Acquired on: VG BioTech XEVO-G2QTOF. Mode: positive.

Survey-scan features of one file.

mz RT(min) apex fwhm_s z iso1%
112.518 9.64 3.1e2 3 - -
279.225 9.64 2.0e2 2 - -
255.236 9.64 1.3e2 3 - -
251.136 9.64 1.2e2 2 - -
90.508 9.65 3.4e2 3 - -
354.404 9.65 5.1e2 3 - -
94.044 9.65 1.9e2 6 - -
148.059 9.65 1.6e2 3 - -
143.956 9.65 1.5e2 1 - -
188.956 9.65 1.8e2 2 - -
158.000 9.65 1.4e2 1 - -
281.246 9.66 1.7e2 2 - -
156.991 9.66 2.2e2 6 - -
141.980 9.67 1.7e2 1 - -
284.917 9.67 1.2e2 1 - -
109.520 9.67 1.2e2 3 - -
225.196 9.68 1.3e2 4 - -
151.036 9.68 1.3e2 4 - -
255.228 9.69 1.9e2 2 - -
85.077 9.69 1.6e2 1 - -
113.099 9.69 1.3e2 3 - -
110.021 9.69 2.4e2 3 - -
149.930 9.69 2.3e2 3 - -
223.990 9.69 2.1e2 4 - -
186.982 9.70 4.7e2 2 - -
284.913 9.70 1.3e2 2 - -
449.121 9.70 1.6e2 2 - -
130.047 9.71 2.6e2 9 - -
449.103 9.71 2.6e2 3 - -
182.957 9.71 1.5e2 1 - -
255.232 9.71 4.2e2 2 - -
225.194 9.71 2.3e2 2 - -
188.960 9.71 1.8e2 2 - -
112.516 9.71 1.7e2 3 - -
163.038 9.71 4.6e2 8 - -
223.985 9.71 2.5e2 1 - -
227.198 9.71 1.5e2 2 - -
186.978 9.72 2.6e2 1 - -
147.929 9.72 2.3e2 1 - -
91.504 9.73 2.7e2 1 - -
140.993 9.73 1.6e2 3 - -
449.097 9.74 2.0e2 2 - -
255.228 9.75 2.5e2 1 - -
284.909 9.75 1.4e2 4 - -
165.981 9.75 1.8e2 2 - -
128.108 9.75 1.6e2 2 - -
648.206 9.76 1.9e2 1 - -
110.019 9.76 1.8e2 1 - -
188.956 9.76 1.5e2 2 - -
89.505 9.77 1.2e2 3 - -
251.137 9.77 1.4e2 3 - -
190.956 9.78 1.7e2 4 - -
225.171 9.78 1.6e2 5 - -
112.517 9.80 2.6e2 3 - -
94.043 9.80 2.0e2 2 - -
110.022 9.80 1.9e2 4 - -
142.125 9.80 1.7e2 2 - -
195.992 9.80 1.2e2 3 - -
90.503 9.81 3.8e2 4 - -
140.994 9.81 1.7e2 3 - -
128.103 9.81 1.2e2 3 - -
113.100 9.81 1.7e2 3 - -
141.979 9.81 1.6e2 3 - -
281.250 9.81 1.7e2 3 - -
223.989 9.82 2.4e2 6 - -
91.503 9.82 2.4e2 1 - -
227.197 9.82 1.2e2 1 - -
188.959 9.82 3.1e2 2 - -
496.338 9.84 3.6e2 2 1 43
186.981 9.84 3.1e2 7 1 18
158.963 9.84 1.2e2 2 - -
449.111 9.84 2.6e2 3 - -
284.916 9.84 1.7e2 4 - -
85.076 9.84 1.2e2 3 - -
132.530 9.85 1.2e2 2 - -
354.413 9.85 1.4e2 2 - -
149.931 9.85 1.5e2 2 - -
381.080 9.85 1.3e2 2 - -
143.957 9.87 1.3e2 3 - -
223.988 9.87 2.1e2 5 - -
131.533 9.87 2.0e2 3 - -
190.954 9.87 1.4e2 2 - -
255.230 9.88 3.1e2 5 - -
149.931 9.88 1.9e2 3 - -
648.213 9.88 1.3e2 2 - -
112.520 9.89 2.0e2 2 - -
178.993 9.89 1.2e2 2 - -
511.200 9.89 1.2e2 2 - -
113.016 9.89 3.2e2 5 - -
449.105 9.89 2.0e2 2 - -
140.998 9.89 1.6e2 2 - -
160.094 9.89 1.2e2 2 - -
110.019 9.90 1.9e2 1 - -
281.247 9.90 1.7e2 2 - -
190.962 9.90 1.7e2 2 - -
153.125 9.91 1.2e2 2 - -
295.229 9.91 1.5e2 3 - -
156.987 9.91 1.5e2 3 - -
355.107 9.91 1.4e2 1 - -
284.909 9.91 1.2e2 1 - -
112.518 9.92 3.7e2 1 - -
128.106 9.92 1.4e2 7 - -
142.123 9.93 2.9e2 5 - -
449.102 9.93 2.4e2 2 - -
195.996 9.93 1.3e2 2 - -
279.226 9.93 2.2e2 2 - -
148.062 9.93 2.1e2 1 - -
158.000 9.93 1.6e2 3 - -
113.100 9.94 1.8e2 4 - -
85.076 9.94 1.3e2 3 - -
114.015 9.94 1.3e2 1 - -
158.961 9.94 1.8e2 5 - -
182.963 9.94 1.7e2 4 - -
648.212 9.94 1.3e2 3 - -
151.034 9.94 1.2e2 3 - -
112.518 9.95 2.3e2 1 - -
355.102 9.95 1.8e2 4 - -
381.077 9.95 1.4e2 4 - -
90.507 9.95 4.6e2 5 - -
186.981 9.95 3.6e2 3 - -
110.020 9.95 2.3e2 4 - -
185.986 9.95 1.4e2 3 - -
354.411 9.95 1.3e2 2 - -
223.989 9.98 1.8e2 3 - -
226.181 9.98 1.5e2 3 - -
284.912 9.99 1.6e2 4 - -
281.246 9.99 1.5e2 5 - -
91.501 9.99 1.4e2 5 - -
205.194 9.99 1.3e2 4 - -
90.505 9.99 4.2e2 2 - -
176.094 9.99 1.4e2 2 - -
176.088 10.00 1.6e2 5 - -
140.995 10.00 2.6e2 2 - -
251.134 10.00 1.4e2 2 - -
132.530 10.00 1.3e2 4 - -
141.984 10.01 2.4e2 1 - -
355.095 10.01 1.4e2 2 - -
102.126 10.01 1.2e2 2 - -
283.254 10.01 1.5e2 2 - -
142.120 10.02 2.6e2 1 - -
130.049 10.02 2.6e2 2 - -
126.969 10.02 1.2e2 3 - -
225.197 10.02 1.4e2 2 - -
190.953 10.02 1.3e2 2 - -
113.099 10.03 1.7e2 1 - -
149.928 10.03 1.7e2 3 - -
160.096 10.03 1.6e2 1 - -
171.151 10.03 1.2e2 4 - -
163.036 10.04 3.6e2 3 - -
223.990 10.04 3.7e2 1 - -
186.978 10.04 3.2e2 1 - -
283.263 10.04 2.8e2 6 - -
354.410 10.04 1.9e2 2 - -
128.109 10.04 1.2e2 3 - -
140.997 10.05 2.4e2 2 - -
142.987 10.05 1.8e2 1 - -
165.984 10.05 1.4e2 3 - -
182.962 10.05 1.8e2 1 - -
106.085 10.05 1.5e2 2 - -
113.102 10.05 1.5e2 3 - -
112.515 10.05 1.5e2 2 - -
190.958 10.05 1.8e2 2 - -
85.075 10.05 1.3e2 3 - -
164.044 10.05 1.3e2 1 - -
147.931 10.06 1.9e2 3 - -
141.985 10.06 2.2e2 2 - -
156.992 10.06 2.0e2 4 - -
381.075 10.06 1.4e2 2 - -
223.986 10.08 2.5e2 8 - -
281.251 10.08 1.3e2 3 - -
255.230 10.09 3.0e2 3 - -
156.987 10.09 1.6e2 4 - -
176.092 10.09 1.5e2 2 - -
279.156 10.09 2.2e2 5 - -
186.976 10.09 1.9e2 1 - -
114.016 10.09 1.4e2 1 - -
94.045 10.10 2.3e2 1 - -
225.198 10.10 1.3e2 3 - -
354.405 10.10 1.2e2 2 - -
142.122 10.10 3.6e2 8 - -
190.953 10.10 2.7e2 2 - -
223.985 10.10 2.3e2 1 1 25
91.502 10.10 1.8e2 6 - -
102.128 10.10 1.2e2 1 - -
186.982 10.11 3.5e2 3 - -
205.086 10.11 1.5e2 2 - -
158.117 10.11 1.5e2 5 - -
190.958 10.11 1.4e2 6 - -
279.168 10.11 1.2e2 3 - -
317.117 10.11 1.8e2 3 - -
449.097 10.11 1.5e2 2 - -
94.041 10.11 1.4e2 3 - -
141.982 10.12 2.1e2 9 - -
449.113 10.12 2.8e2 4 - -
267.274 10.12 1.2e2 3 - -
132.532 10.12 1.2e2 5 - -
279.161 10.13 1.9e2 4 - -
131.534 10.15 2.5e2 6 - -
355.102 10.15 2.2e2 5 - -
141.986 10.15 1.4e2 3 - -
147.076 10.15 1.3e2 5 - -
148.059 10.15 2.0e2 2 - -
240.156 10.15 1.5e2 5 - -
109.519 10.16 1.5e2 4 - -
354.408 10.16 1.4e2 2 - -
450.115 10.16 1.2e2 4 - -
648.208 10.16 1.6e2 6 - -
381.072 10.17 1.4e2 4 - -
182.957 10.17 1.3e2 3 - -
223.990 10.17 2.4e2 5 - -
255.233 10.17 1.5e2 2 - -
186.979 10.17 2.7e2 2 - -
158.962 10.17 1.4e2 5 - -
113.102 10.17 1.2e2 1 - -
225.167 10.18 1.3e2 6 - -
297.245 10.18 1.6e2 2 - -
281.253 10.18 1.2e2 1 - -
113.100 10.19 1.9e2 2 - -
284.905 10.19 1.2e2 5 - -
90.508 10.19 3.4e2 3 - -
149.019 10.19 1.4e2 1 - -
158.120 10.19 1.3e2 4 - -
186.983 10.20 3.3e2 1 - -
130.048 10.20 3.0e2 4 - -
190.955 10.20 2.0e2 2 - -
156.990 10.21 2.7e2 3 - -
279.230 10.21 1.8e2 2 - -
147.930 10.21 1.5e2 7 - -
160.095 10.21 1.4e2 3 - -
128.109 10.21 1.2e2 2 - -
113.016 10.21 3.3e2 2 - -
141.985 10.21 1.9e2 2 - -
151.032 10.21 1.8e2 2 - -
284.911 10.22 1.8e2 3 - -
160.983 10.22 1.7e2 1 - -
106.086 10.22 1.2e2 6 - -
174.958 10.22 1.2e2 1 - -
190.958 10.23 2.3e2 5 - -
355.106 10.23 1.4e2 1 - -
284.265 10.23 1.2e2 1 - -
297.239 10.23 1.2e2 3 - -
171.147 10.23 1.3e2 4 - -
110.021 10.23 1.3e2 2 - -
94.044 10.24 1.9e2 2 - -
195.989 10.24 1.4e2 2 - -
131.534 10.24 2.2e2 3 - -
149.931 10.24 1.7e2 1 - -
109.520 10.24 1.6e2 3 - -
225.201 10.24 1.5e2 1 - -
225.164 10.24 1.4e2 3 - -
182.956 10.24 1.4e2 2 - -
141.982 10.25 2.1e2 2 - -
158.962 10.25 1.2e2 4 - -
149.023 10.25 1.2e2 2 - -
186.983 10.25 3.2e2 3 - -
176.090 10.25 1.7e2 2 - -
85.075 10.25 1.7e2 7 - -
158.116 10.26 1.9e2 1 - -
281.241 10.26 1.3e2 2 - -
128.107 10.26 2.2e2 2 - -
148.063 10.26 1.2e2 3 - -
156.987 10.27 1.5e2 6 - -
240.159 10.27 1.3e2 4 - -
110.020 10.27 2.6e2 2 - -
355.095 10.27 1.2e2 4 - -
132.531 10.28 1.5e2 3 - -
85.078 10.28 1.4e2 2 - -
648.217 10.28 1.4e2 4 - -
225.195 10.28 1.3e2 5 - -
139.984 10.28 3.2e2 2 - -
223.991 10.28 2.8e2 4 - -
102.035 10.28 1.2e2 3 - -
91.503 10.29 2.2e2 8 - -
128.104 10.29 1.6e2 4 - -
188.955 10.29 1.4e2 6 - -
186.980 10.30 3.6e2 8 - -
151.035 10.30 1.8e2 4 - -
176.092 10.30 1.6e2 3 - -
284.908 10.30 1.5e2 3 - -
141.981 10.30 1.8e2 4 - -
381.084 10.33 1.4e2 7 - -
255.231 10.33 1.6e2 5 - -
101.070 10.33 1.6e2 1 - -
140.990 10.33 1.3e2 3 - -
171.144 10.34 1.7e2 3 - -
449.105 10.34 3.7e2 3 - -
281.246 10.34 2.2e2 4 - -
94.046 10.34 2.2e2 3 - -
113.103 10.35 2.3e2 1 - -
139.991 10.35 4.7e2 1 - -
648.204 10.35 1.4e2 1 - -
94.043 10.35 2.4e2 1 - -
279.228 10.35 1.3e2 5 - -
91.503 10.36 3.6e2 1 - -
130.050 10.36 3.5e2 8 - -
128.107 10.36 2.4e2 2 - -
182.963 10.36 1.9e2 2 - -
110.017 10.37 2.1e2 2 - -
132.531 10.37 1.7e2 4 - -
225.168 10.37 2.4e2 2 - -
140.995 10.38 2.6e2 6 - -
156.990 10.38 2.2e2 3 - -
112.086 10.38 1.2e2 2 - -
223.986 10.38 2.7e2 10 - -
101.072 10.38 1.4e2 2 - -
142.123 10.39 3.9e2 7 - -
251.140 10.39 1.6e2 4 - -
195.994 10.39 1.5e2 4 - -
141.984 10.39 2.3e2 7 - -
149.933 10.39 1.2e2 2 - -
284.912 10.39 1.6e2 1 - -
240.158 10.39 1.6e2 2 - -
113.100 10.39 1.2e2 3 - -
297.245 10.40 1.4e2 2 - -
160.097 10.40 1.6e2 5 - -
188.956 10.41 2.1e2 2 - -
112.516 10.41 2.2e2 3 - -
381.079 10.41 1.8e2 2 - -
228.230 10.41 1.5e2 2 - -
648.220 10.41 1.4e2 3 - -
176.090 10.42 1.3e2 4 - -
267.266 10.42 2.3e2 2 - -
156.994 10.42 1.4e2 3 - -
142.123 10.43 2.7e2 2 - -
353.089 10.43 1.3e2 3 - -
225.172 10.43 1.2e2 2 - -
225.195 10.43 1.4e2 3 - -
228.234 10.43 1.4e2 2 - -
188.958 10.44 2.8e2 1 - -
449.116 10.44 2.1e2 1 - -
106.088 10.44 1.2e2 2 - -
112.518 10.44 3.4e2 8 - -
112.521 10.45 1.9e2 4 - -
149.024 10.45 1.5e2 5 - -
255.231 10.45 1.3e2 4 - -
131.530 10.45 1.2e2 1 - -
182.965 10.45 2.4e2 6 - -
224.162 10.45 2.3e2 1 - -
449.101 10.45 2.2e2 2 - -
301.215 10.45 3.4e2 4 - -
148.059 10.46 2.5e2 2 - -
153.128 10.46 1.5e2 3 - -
178.989 10.46 1.4e2 3 - -
188.954 10.46 1.3e2 5 - -
127.038 10.46 1.2e2 5 - -
255.211 10.47 3.6e2 4 1 28
113.016 10.47 3.5e2 11 - -
648.207 10.47 1.7e2 5 - -
173.131 10.47 4.5e2 3 - -
224.984 10.47 1.4e2 3 - -
140.996 10.51 2.3e2 5 - -
284.268 10.51 1.2e2 4 - -
147.927 10.51 2.0e2 2 - -
148.063 10.51 1.8e2 1 - -
171.146 10.51 1.6e2 3 - -
355.097 10.51 1.7e2 4 - -
109.521 10.51 1.6e2 1 - -
184.991 10.52 3.3e2 2 - -
353.082 10.52 1.3e2 3 - -
156.989 10.53 1.8e2 2 - -
301.215 10.53 1.6e2 1 - -
255.229 10.53 1.6e2 1 - -
223.988 10.53 3.9e2 9 - -
449.107 10.53 3.1e2 2 - -
355.109 10.54 1.3e2 2 - -
132.527 10.54 1.2e2 2 - -
182.961 10.55 2.6e2 2 - -
131.533 10.56 2.9e2 7 - -
284.908 10.56 2.5e2 2 - -
355.098 10.56 1.4e2 4 - -
223.986 10.56 3.4e2 2 - -
449.089 10.56 1.2e2 2 - -
149.928 10.57 1.6e2 2 - -
236.139 10.57 1.2e2 1 - -
267.269 10.57 1.9e2 1 - -
90.500 10.57 1.9e2 1 - -
148.062 10.57 1.3e2 2 - -
223.989 10.58 4.1e2 6 - -
255.234 10.58 2.0e2 3 - -
171.144 10.58 1.3e2 1 - -
141.981 10.59 2.6e2 2 - -
449.101 10.59 2.6e2 2 - -
110.022 10.59 1.5e2 3 - -
178.992 10.59 1.2e2 2 - -
190.957 10.60 1.7e2 6 - -
195.993 10.60 1.3e2 2 - -
142.992 10.60 1.2e2 5 - -
142.122 10.61 2.0e2 3 - -
284.266 10.61 1.2e2 5 - -
140.994 10.61 1.9e2 3 - -
147.930 10.61 1.7e2 2 - -
85.078 10.61 1.4e2 4 - -
131.531 10.62 1.2e2 4 - -
182.962 10.63 2.5e2 7 - -
173.133 10.63 1.8e2 3 - -
128.106 10.63 1.6e2 7 - -
281.245 10.64 1.4e2 4 - -
142.120 10.64 2.6e2 4 - -
267.267 10.64 1.8e2 3 - -
149.023 10.64 1.6e2 3 - -
